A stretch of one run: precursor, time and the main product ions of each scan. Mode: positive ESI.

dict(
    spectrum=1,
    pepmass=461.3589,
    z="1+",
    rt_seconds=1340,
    msms=[(418.241,100),(461.363,23),(176.992,14),(417.237,14),(195.003,3),(400.228,3),(177.995,2),(348.288,2),(145.997,2),(128.954,2),(443.353,2),(339.250,2),(257.719,2),(189.819,1)]
)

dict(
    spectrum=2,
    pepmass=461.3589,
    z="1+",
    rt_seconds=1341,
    msms=[(418.331,100),(443.340,25),(400.320,12),(417.328,11),(444.243,9),(419.312,7),(401.328,6),(374.348,6),(452.962,4),(405.245,4),(307.354,4),(416.343,4),(403.455,2),(389.458,2)]
)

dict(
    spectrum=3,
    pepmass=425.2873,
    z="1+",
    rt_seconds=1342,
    msms=[(384.803,100),(407.364,76),(408.401,48),(365.258,18),(264.975,16),(379.462,14),(284.868,14),(367.347,12),(295.301,10),(380.336,10),(337.351,9),(383.411,9),(322.293,8),(389.481,7)]
)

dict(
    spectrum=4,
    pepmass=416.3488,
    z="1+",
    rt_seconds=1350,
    msms=[(176.992,100),(416.350,28),(399.324,18),(255.211,16),(337.271,16),(128.954,14),(345.975,11),(361.158,9),(325.882,9),(245.954,8),(388.737,8),(267.786,7),(138.174,7),(256.210,7)]
)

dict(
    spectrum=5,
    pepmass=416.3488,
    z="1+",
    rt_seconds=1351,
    msms=[(399.395,100),(398.411,58),(177.037,49),(361.237,44),(371.375,38),(255.237,19),(381.403,15),(384.310,15),(330.754,14),(388.446,14),(334.902,12),(373.140,9),(357.319,9),(360.236,8)]
)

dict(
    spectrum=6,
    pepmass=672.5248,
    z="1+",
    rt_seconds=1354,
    msms=[(184.073,100),(133.086,78),(177.112,26),(489.355,11),(117.091,8),(547.012,5),(97.101,5),(622.354,5),(139.941,4),(224.248,4),(361.084,4),(468.069,4),(303.274,3),(501.765,3)]
)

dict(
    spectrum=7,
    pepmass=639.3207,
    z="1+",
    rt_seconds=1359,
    msms=[(611.366,100),(583.315,25),(369.193,12),(621.366,5),(433.171,4),(527.244,1)]
)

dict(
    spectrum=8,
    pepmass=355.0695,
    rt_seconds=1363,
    msms=[(337.371,100),(299.237,52),(263.290,48),(267.064,44),(284.923,28),(336.395,23),(338.385,23),(281.270,14),(245.243,14),(326.315,10),(241.281,9),(259.143,8),(323.364,8),(97.127,8)]
)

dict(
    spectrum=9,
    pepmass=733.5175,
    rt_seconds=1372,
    msms=[(184.073,100),(133.086,43),(177.112,18),(185.077,15),(124.081,6),(102.067,5),(175.098,5),(670.716,4),(149.017,4),(569.122,4),(172.817,4),(559.548,4),(467.955,4),(172.916,4)]
)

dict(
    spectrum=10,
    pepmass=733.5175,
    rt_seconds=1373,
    msms=[(724.918,100),(725.625,54),(613.140,30),(184.019,22),(342.030,17),(716.576,15),(495.945,14),(221.109,12),(274.047,12),(363.923,12),(703.430,10),(715.348,10),(538.011,9),(319.786,9)]
)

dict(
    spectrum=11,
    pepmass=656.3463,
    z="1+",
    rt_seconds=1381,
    msms=[(611.530,100),(580.665,32),(598.767,17),(639.581,16),(571.289,11),(593.548,10),(638.644,10),(596.329,7),(637.972,7),(610.523,6),(613.584,5),(518.543,4),(579.832,4),(572.182,3)]
)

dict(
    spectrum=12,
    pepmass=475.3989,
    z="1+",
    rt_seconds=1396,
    msms=[(363.321,100),(321.306,23),(460.425,19),(364.303,10),(403.435,9),(209.135,5),(461.533,3),(322.296,3),(419.367,2),(404.449,1)]
)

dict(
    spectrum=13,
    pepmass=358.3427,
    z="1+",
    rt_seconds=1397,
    msms=[(340.368,100),(341.349,60),(302.242,30),(330.289,26),(313.342,24),(303.175,23),(300.273,16),(282.269,16),(274.303,15),(247.150,11),(227.284,9),(219.064,8),(189.237,8),(237.288,8)]
)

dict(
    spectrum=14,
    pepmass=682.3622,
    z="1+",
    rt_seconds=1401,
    msms=[(581.243,100),(637.306,54),(525.180,16),(393.087,4)]
)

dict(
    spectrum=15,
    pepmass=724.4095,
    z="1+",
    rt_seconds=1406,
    msms=[(637.463,100),(690.574,85),(675.588,77),(706.553,67),(716.090,47),(694.547,38),(707.723,33),(692.657,21),(679.454,20),(639.405,20),(340.341,19),(638.422,18),(647.784,17),(273.735,16)]
)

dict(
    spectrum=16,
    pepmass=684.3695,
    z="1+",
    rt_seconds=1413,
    msms=[(583.248,100),(639.311,44),(582.246,33),(527.185,12),(526.182,6),(341.017,6),(638.310,5),(221.085,5),(359.028,4),(393.091,3),(569.393,3),(394.090,3),(525.159,3),(420.808,2)]
)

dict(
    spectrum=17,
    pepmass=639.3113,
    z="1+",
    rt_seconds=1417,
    msms=[(583.249,100),(527.187,30),(582.246,23),(526.184,15),(639.312,15),(394.090,8),(395.092,7),(393.087,5),(338.027,3),(337.024,3),(471.124,3),(339.030,2),(470.122,2),(525.185,2)]
)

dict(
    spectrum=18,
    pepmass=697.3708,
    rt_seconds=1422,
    msms=[(581.242,100),(637.305,87),(659.286,28),(525.183,10),(493.112,9),(660.287,5),(413.226,4),(275.959,3),(153.150,3),(446.906,3),(250.169,3),(511.527,3),(193.928,3),(460.497,3)]
)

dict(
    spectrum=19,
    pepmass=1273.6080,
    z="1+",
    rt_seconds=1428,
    msms=[(637.408,100),(581.391,51),(525.292,20),(469.193,4),(1061.554,2),(1193.545,2),(654.425,2),(563.348,1),(921.260,1),(1081.911,1),(582.101,1),(580.357,1)]
)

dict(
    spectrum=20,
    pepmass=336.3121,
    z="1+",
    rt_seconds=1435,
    msms=[(224.158,100),(319.346,46),(111.961,24),(318.342,24),(294.287,5),(301.291,4),(286.271,4),(280.251,3),(290.228,3),(252.271,3),(149.141,3),(260.150,2),(151.062,2),(320.211,2)]
)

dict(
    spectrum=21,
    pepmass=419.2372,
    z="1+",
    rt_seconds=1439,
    msms=[(297.167,100),(221.092,47),(116.985,31),(193.055,22),(401.329,9),(219.110,7),(323.194,3),(181.060,3),(341.229,2),(363.199,2),(167.049,2),(120.974,1),(345.279,1)]
)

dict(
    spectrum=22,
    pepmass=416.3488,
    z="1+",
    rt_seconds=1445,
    msms=[(283.228,100),(398.243,82),(399.387,81),(297.297,77),(371.254,42),(331.251,25),(381.452,17),(374.374,15),(356.216,13),(372.444,11),(408.242,10),(331.991,10),(386.471,10),(335.361,10)]
)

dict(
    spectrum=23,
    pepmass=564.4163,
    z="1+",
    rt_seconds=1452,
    msms=[(480.394,100),(508.389,46),(481.375,17),(509.407,9),(546.406,6),(547.361,5),(424.425,3),(479.363,2),(462.398,2)]
)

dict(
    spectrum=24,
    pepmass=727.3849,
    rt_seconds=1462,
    msms=[(669.585,100),(668.935,42),(671.344,23),(683.203,16),(384.816,15),(709.575,15),(710.579,13),(664.514,10),(440.455,9),(447.718,9),(620.005,8),(681.265,8),(626.609,8),(653.287,8)]
)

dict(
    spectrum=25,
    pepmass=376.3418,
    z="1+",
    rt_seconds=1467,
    msms=[(131.070,100),(113.060,92),(293.185,72),(302.188,67),(358.249,28)]
)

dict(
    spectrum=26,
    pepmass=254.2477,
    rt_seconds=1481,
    msms=[(236.150,100),(237.157,63),(194.154,42),(219.245,32),(164.108,23),(208.235,17),(142.092,16),(212.029,15),(193.101,15),(97.025,15),(191.209,14),(111.069,14),(223.178,11),(155.108,11)]
)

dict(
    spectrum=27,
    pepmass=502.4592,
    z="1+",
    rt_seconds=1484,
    msms=[(390.353,100),(363.329,42),(389.442,10),(140.088,8),(485.459,8),(251.151,4),(377.285,4),(391.353,4),(484.505,3),(443.358,2),(493.817,1),(277.262,1),(457.214,1),(439.389,1)]
)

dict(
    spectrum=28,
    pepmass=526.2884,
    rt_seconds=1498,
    msms=[(526.287,100),(465.235,70),(184.073,27),(167.980,15),(104.107,12),(185.077,9),(186.078,5),(105.110,3),(508.368,3),(483.245,3),(507.365,2),(185.990,1),(470.118,1)]
)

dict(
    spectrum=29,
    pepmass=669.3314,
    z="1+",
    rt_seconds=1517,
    msms=[(613.269,100),(369.183,68),(669.331,42),(557.207,34),(181.026,9),(301.156,8),(313.120,7),(501.144,4),(245.094,3),(283.109,3),(637.305,1),(383.198,1),(339.173,1)]
)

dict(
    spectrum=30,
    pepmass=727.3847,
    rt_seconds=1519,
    msms=[(669.331,100),(613.268,51),(369.182,11),(727.386,4),(557.203,4),(184.074,2),(627.081,1),(125.862,1),(330.783,1),(109.865,1),(616.557,1),(102.883,1),(171.991,1),(193.776,1)]
)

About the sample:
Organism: Homo sapiens
Mass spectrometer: LTQ Orbitrap Velos
Preparation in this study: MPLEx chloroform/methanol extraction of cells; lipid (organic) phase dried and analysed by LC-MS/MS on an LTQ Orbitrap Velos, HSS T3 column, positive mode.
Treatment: mock infection (no virus)
Material: primary lung fibroblasts
Time: 48 h
Method: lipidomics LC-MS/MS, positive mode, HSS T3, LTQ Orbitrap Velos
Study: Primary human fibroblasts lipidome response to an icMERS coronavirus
